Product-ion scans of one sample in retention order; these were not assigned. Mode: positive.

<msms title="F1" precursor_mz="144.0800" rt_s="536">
<mz_array>127.1493 99.0716 117.1381 84.0796 115.1469 102.0958 100.0243 85.0946 126.1621 101.0391</mz_array>
<intensity_array>100 39 33 20 11 8 6 6 5 5</intensity_array>
</msms>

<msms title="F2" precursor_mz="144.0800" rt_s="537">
<mz_array>127.0814 99.1225 112.1245 84.1131 116.0980 126.1464 101.0873 88.1152 102.0892</mz_array>
<intensity_array>100 53 31 19 15 11 10 4 3</intensity_array>
</msms>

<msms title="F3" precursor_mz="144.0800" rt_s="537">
<mz_array>127.1470 112.1518 117.0497 102.0678 126.1562 101.0211</mz_array>
<intensity_array>100 25 12 4 4 4</intensity_array>
</msms>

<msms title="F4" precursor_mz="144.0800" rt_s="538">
<mz_array>127.0316 99.0816 98.1301 126.1689 116.1424 101.0003 102.1177 59.9032</mz_array>
<intensity_array>100 22 15 8 7 4 3 3</intensity_array>
</msms>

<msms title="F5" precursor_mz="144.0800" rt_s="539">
<mz_array>127.1046 112.1234 126.0918 117.1404</mz_array>
<intensity_array>100 38 11 10</intensity_array>
</msms>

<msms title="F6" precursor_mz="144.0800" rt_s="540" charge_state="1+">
<mz_array>127.0754 112.0979 99.0711 98.0718 126.1411 116.1074 117.1423 102.0823 101.0884 113.1294</mz_array>
<intensity_array>100 50 35 21 16 14 11 6 3 3</intensity_array>
</msms>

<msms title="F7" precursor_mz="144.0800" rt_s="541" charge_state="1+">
<mz_array>127.0217 112.0839 98.1357 126.0757 116.0858 102.0395 113.0406 101.0628</mz_array>
<intensity_array>100 45 25 12 10 6 5 4</intensity_array>
</msms>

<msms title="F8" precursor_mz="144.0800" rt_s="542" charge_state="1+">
<mz_array>127.0762 99.0861 112.1502 98.1324 126.0974 101.0917 117.1215 102.0693</mz_array>
<intensity_array>100 37 35 17 14 5 5 4</intensity_array>
</msms>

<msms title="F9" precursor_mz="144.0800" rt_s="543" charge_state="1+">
<mz_array>127.0766 112.1095 99.0953 126.1237 116.1236 101.0717 111.1334 117.0940 85.1021</mz_array>
<intensity_array>100 35 33 11 7 7 5 5 4</intensity_array>
</msms>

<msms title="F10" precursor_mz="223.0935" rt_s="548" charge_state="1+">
<mz_array>190.9458 205.0251 177.1161 165.1809 149.0444 179.1360 178.1380 195.0914 204.0863 163.0850</mz_array>
<intensity_array>100 96 19 18 13 13 13 12 12 12</intensity_array>
</msms>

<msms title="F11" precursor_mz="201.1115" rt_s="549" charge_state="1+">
<mz_array>183.0623 129.0539 111.0563 169.0482 155.0580 147.0217 173.0077 101.1111 157.0983 186.1263</mz_array>
<intensity_array>100 91 29 10 7 6 5 4 3 3</intensity_array>
</msms>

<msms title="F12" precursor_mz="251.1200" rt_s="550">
<mz_array>222.9733 218.9503 233.1009 204.9290 191.0113 207.1092 209.0773 237.0957</mz_array>
<intensity_array>100 24 16 8 6 5 5 5</intensity_array>
</msms>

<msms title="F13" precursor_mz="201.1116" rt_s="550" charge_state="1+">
<mz_array>183.0747 129.0480 111.0841 169.0176 173.0973 147.0803 155.0052 101.1395 170.9868 157.1164</mz_array>
<intensity_array>100 87 28 9 7 6 5 5 4 3</intensity_array>
</msms>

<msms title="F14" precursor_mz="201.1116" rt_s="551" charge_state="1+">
<mz_array>183.1083 129.0656 111.0711 169.1387 147.0139 155.0377 173.1400 171.0659 101.0883</mz_array>
<intensity_array>100 83 24 8 6 6 5 4 3</intensity_array>
</msms>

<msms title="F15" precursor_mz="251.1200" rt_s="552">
<mz_array>223.0129 218.9872 233.1215 205.0717 191.0042 207.0017 209.0422 237.0082</mz_array>
<intensity_array>100 19 13 8 7 6 4 3</intensity_array>
</msms>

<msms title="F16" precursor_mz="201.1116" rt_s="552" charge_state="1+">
<mz_array>183.1476 129.0480 111.0778 169.0206 147.0735 155.0425 173.0624 170.9989 165.1947 157.0526</mz_array>
<intensity_array>100 89 26 10 7 5 5 5 4 3</intensity_array>
</msms>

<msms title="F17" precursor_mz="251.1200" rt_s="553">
<mz_array>222.9991 219.0069 233.1058 204.9518 191.0160 207.0762 209.0535</mz_array>
<intensity_array>100 22 14 8 6 5 4</intensity_array>
</msms>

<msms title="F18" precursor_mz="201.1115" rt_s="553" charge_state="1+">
<mz_array>183.0703 129.0554 111.0879 169.0389 155.0373 147.1476 173.0355 101.0853 157.0329</mz_array>
<intensity_array>100 91 25 9 7 6 4 4 3</intensity_array>
</msms>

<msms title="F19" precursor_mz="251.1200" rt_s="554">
<mz_array>223.0031 218.9422 233.0766 205.0356 207.0300 190.9735 208.9701</mz_array>
<intensity_array>100 21 13 9 6 5 4</intensity_array>
</msms>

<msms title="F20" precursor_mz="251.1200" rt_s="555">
<mz_array>223.0250 218.9717 233.1132 204.9193 206.9972 190.9521 209.0195 236.9509</mz_array>
<intensity_array>100 19 13 8 6 6 4 4</intensity_array>
</msms>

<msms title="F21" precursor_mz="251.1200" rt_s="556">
<mz_array>222.9831 218.9693 233.1215 204.9752 207.0031 190.9445 209.0080</mz_array>
<intensity_array>100 21 13 10 8 5 4</intensity_array>
</msms>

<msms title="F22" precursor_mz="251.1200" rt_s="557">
<mz_array>223.0199 218.9841 233.1087 204.9767 207.0318 190.9870</mz_array>
<intensity_array>100 20 13 12 7 5</intensity_array>
</msms>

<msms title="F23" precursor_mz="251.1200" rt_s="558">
<mz_array>223.0130 218.9858 205.0775 233.0999 207.0274 191.0097 147.0669 208.9995</mz_array>
<intensity_array>100 18 14 14 7 5 4 4</intensity_array>
</msms>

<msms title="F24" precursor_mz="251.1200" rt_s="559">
<mz_array>222.9959 218.9824 233.0817 204.9537 206.9810 209.0523 190.9908 147.0371</mz_array>
<intensity_array>100 21 16 14 7 5 5 4</intensity_array>
</msms>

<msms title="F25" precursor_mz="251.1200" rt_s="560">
<mz_array>222.9825 218.9796 204.9717 233.1005 206.9981 209.0006 190.9848</mz_array>
<intensity_array>100 20 13 12 5 5 5</intensity_array>
</msms>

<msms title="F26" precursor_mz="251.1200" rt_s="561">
<mz_array>223.0160 219.0254 233.1096 205.0024 207.0261 209.1108 190.9872</mz_array>
<intensity_array>100 18 11 11 5 4 4</intensity_array>
</msms>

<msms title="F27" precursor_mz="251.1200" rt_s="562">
<mz_array>223.0182 219.0142 233.1211 205.0918 207.0318 209.0133 190.9707</mz_array>
<intensity_array>100 18 11 8 7 5 5</intensity_array>
</msms>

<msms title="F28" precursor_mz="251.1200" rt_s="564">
<mz_array>223.0264 219.0159 205.0081 233.1660 207.0414 191.0817 209.0538</mz_array>
<intensity_array>100 16 10 10 9 4 4</intensity_array>
</msms>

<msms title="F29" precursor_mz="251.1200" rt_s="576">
<mz_array>223.0361 219.0276 233.1440 204.9775 207.0724 190.9781 209.0368</mz_array>
<intensity_array>100 13 10 6 6 6 4</intensity_array>
</msms>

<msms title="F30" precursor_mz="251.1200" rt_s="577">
<mz_array>223.0204 219.0050 233.1114 204.9787 207.0875 209.0359 191.0657</mz_array>
<intensity_array>100 14 11 6 5 4 4</intensity_array>
</msms>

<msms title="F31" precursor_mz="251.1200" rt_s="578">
<mz_array>223.0458 219.0103 233.1707 206.9379 204.9741 208.9888 190.9736</mz_array>
<intensity_array>100 14 11 6 5 4 4</intensity_array>
</msms>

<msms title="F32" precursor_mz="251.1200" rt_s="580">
<mz_array>223.0046 218.9877 233.1512 205.0032 207.0259 191.0783 209.1095</mz_array>
<intensity_array>100 14 11 6 4 4 3</intensity_array>
</msms>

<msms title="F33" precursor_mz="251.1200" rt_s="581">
<mz_array>223.0111 219.0356 233.1435 205.0287 207.0209 191.0832 208.9989</mz_array>
<intensity_array>100 14 10 6 6 5 4</intensity_array>
</msms>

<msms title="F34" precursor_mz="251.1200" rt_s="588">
<mz_array>223.0677 219.0458 233.1854 205.0216 191.0215 207.0877 209.0664</mz_array>
<intensity_array>100 13 10 5 5 5 4</intensity_array>
</msms>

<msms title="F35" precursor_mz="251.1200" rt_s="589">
<mz_array>222.9824 219.0132 233.1170 191.0201 205.0648 207.0835 209.0255</mz_array>
<intensity_array>100 13 11 6 6 5 4</intensity_array>
</msms>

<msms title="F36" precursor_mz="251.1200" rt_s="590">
<mz_array>222.9825 219.0024 233.1312 207.0202 205.0524 190.9662 209.0317</mz_array>
<intensity_array>100 14 11 6 5 4 3</intensity_array>
</msms>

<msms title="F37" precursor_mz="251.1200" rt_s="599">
<mz_array>223.0324 219.0183 233.1215 205.0295 207.0235 209.0508 191.0693 193.0695</mz_array>
<intensity_array>100 16 11 7 5 4 4 3</intensity_array>
</msms>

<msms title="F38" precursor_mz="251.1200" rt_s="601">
<mz_array>222.9932 218.9887 233.1072 204.9878 190.9718 207.0083 209.0352</mz_array>
<intensity_array>100 15 10 7 6 5 4</intensity_array>
</msms>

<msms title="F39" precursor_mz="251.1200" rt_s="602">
<mz_array>223.0161 218.9940 233.1161 207.0402 205.0879 191.0957 209.0702</mz_array>
<intensity_array>100 13 10 5 5 5 4</intensity_array>
</msms>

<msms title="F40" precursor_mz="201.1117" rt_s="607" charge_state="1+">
<mz_array>183.0682 129.0537 111.0935 173.0585 169.0260 147.0530 155.1186 159.1158 171.0636 157.1027</mz_array>
<intensity_array>100 86 30 9 9 7 5 5 5 4</intensity_array>
</msms>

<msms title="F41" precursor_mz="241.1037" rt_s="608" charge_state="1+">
<mz_array>223.1147 209.0226 180.0472 181.1664 222.1327 194.1748 213.0661 195.0515 197.0292 196.1945</mz_array>
<intensity_array>100 83 59 47 43 35 31 30 29 25</intensity_array>
</msms>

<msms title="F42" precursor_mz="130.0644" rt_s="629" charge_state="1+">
<mz_array>102.1363 88.1225 87.0250 113.0898 112.1182 85.0762 74.0884 86.0852 97.1213 95.1193</mz_array>
<intensity_array>100 69 68 61 47 36 33 29 6 4</intensity_array>
</msms>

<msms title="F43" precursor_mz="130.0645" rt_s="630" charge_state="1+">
<mz_array>102.1341 87.0423 113.1325 86.0439 99.1345 101.1245 103.0648 110.1167 71.0820</mz_array>
<intensity_array>100 37 37 33 23 10 7 5 4</intensity_array>
</msms>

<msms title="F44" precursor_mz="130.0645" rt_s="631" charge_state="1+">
<mz_array>84.0952 102.1259 86.9846 113.1180 112.1065 86.0755 99.0959</mz_array>
<intensity_array>100 35 20 12 11 9 6</intensity_array>
</msms>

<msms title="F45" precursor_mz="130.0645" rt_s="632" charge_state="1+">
<mz_array>84.1123 87.0437 74.1026 112.0894 99.1370</mz_array>
<intensity_array>100 19 10 9 3</intensity_array>
</msms>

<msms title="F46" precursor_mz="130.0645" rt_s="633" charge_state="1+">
<mz_array>84.0994 102.0973 86.9850 88.1214 113.0961 112.1516 86.0536 85.0799 98.1208 101.1379</mz_array>
<intensity_array>100 32 19 18 15 12 11 7 7 4</intensity_array>
</msms>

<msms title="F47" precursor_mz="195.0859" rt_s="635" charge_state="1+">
<mz_array>163.0236 177.1073 138.1731 164.9445 167.1521 178.0786 153.1209 139.0545 151.1720 133.1360</mz_array>
<intensity_array>100 99 37 21 19 17 15 14 12 10</intensity_array>
</msms>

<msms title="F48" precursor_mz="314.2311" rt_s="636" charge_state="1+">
<mz_array>255.2102 153.1375 135.1331 171.1782</mz_array>
<intensity_array>100 20 11 4</intensity_array>
</msms>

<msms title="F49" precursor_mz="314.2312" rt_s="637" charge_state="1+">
<mz_array>255.2164 153.1603 135.1312</mz_array>
<intensity_array>100 20 11</intensity_array>
</msms>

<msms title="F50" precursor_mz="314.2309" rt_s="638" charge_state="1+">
<mz_array>255.2545 153.1527 135.1554</mz_array>
<intensity_array>100 20 11</intensity_array>
</msms>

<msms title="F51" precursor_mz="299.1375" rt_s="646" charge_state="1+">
<mz_array>271.2064 284.1925 240.1657 254.1975 282.1734 239.1591 257.1772 255.2129 226.1378 238.1862</mz_array>
<intensity_array>100 25 18 18 18 14 13 12 8 7</intensity_array>
</msms>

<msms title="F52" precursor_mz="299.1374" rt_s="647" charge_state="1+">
<mz_array>271.2283 284.1793 240.1614 254.1715 282.1776 239.1712 257.1758 255.2119 226.1395 281.2306</mz_array>
<intensity_array>100 28 20 17 16 15 15 13 11 9</intensity_array>
</msms>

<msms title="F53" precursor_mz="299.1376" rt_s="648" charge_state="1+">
<mz_array>271.2099 284.1537 240.1630 239.1231 282.1607 254.1481 257.1814 255.2058 226.1204 281.1795</mz_array>
<intensity_array>100 27 21 18 17 16 16 16 10 9</intensity_array>
</msms>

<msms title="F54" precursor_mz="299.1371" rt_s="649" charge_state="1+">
<mz_array>271.2010 284.1880 240.1920 239.1711 254.2014 257.2202 282.2061 255.2178 226.1432 272.3048</mz_array>
<intensity_array>100 27 20 19 17 17 17 15 12 11</intensity_array>
</msms>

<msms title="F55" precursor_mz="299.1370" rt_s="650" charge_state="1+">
<mz_array>271.2275 284.1938 240.1894 255.2543 257.2094 239.1717 272.2250 282.2041 226.1571 254.2350</mz_array>
<intensity_array>100 27 21 18 17 17 15 14 14 13</intensity_array>
</msms>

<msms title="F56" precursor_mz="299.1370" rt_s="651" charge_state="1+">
<mz_array>271.2150 284.1942 240.1736 239.1696 254.1873 282.1837 257.1621 255.1960 272.1844 226.1464</mz_array>
<intensity_array>100 25 23 17 16 16 16 15 13 11</intensity_array>
</msms>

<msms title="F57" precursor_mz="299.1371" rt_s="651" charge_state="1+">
<mz_array>271.2326 284.1910 240.1915 257.2177 239.1807 255.2368 282.1938 254.1939 272.2128 226.1774</mz_array>
<intensity_array>100 29 23 19 18 17 16 15 14 13</intensity_array>
</msms>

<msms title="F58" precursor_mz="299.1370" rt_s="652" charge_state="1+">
<mz_array>271.2049 284.2176 240.1860 257.2074 239.1490 255.2121 254.2015 282.1749 226.1205 272.1764</mz_array>
<intensity_array>100 28 22 19 17 17 16 14 13 12</intensity_array>
</msms>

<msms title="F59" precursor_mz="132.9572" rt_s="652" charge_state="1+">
<mz_array>105.0976 89.0079 101.0359 88.1006</mz_array>
<intensity_array>100 82 59 8</intensity_array>
</msms>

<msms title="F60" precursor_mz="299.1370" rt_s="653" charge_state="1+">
<mz_array>271.1987 284.1950 240.1675 257.1796 255.1889 239.1689 254.1743 282.1668 226.1676 272.1729</mz_array>
<intensity_array>100 29 22 19 17 17 16 15 13 13</intensity_array>
</msms>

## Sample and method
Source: Homo sapiens
MS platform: LTQ Orbitrap Velos (Thermo Scientific)
Material: maternal plasma
Study: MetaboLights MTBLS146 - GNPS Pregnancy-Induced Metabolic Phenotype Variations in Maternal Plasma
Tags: Homo sapiens
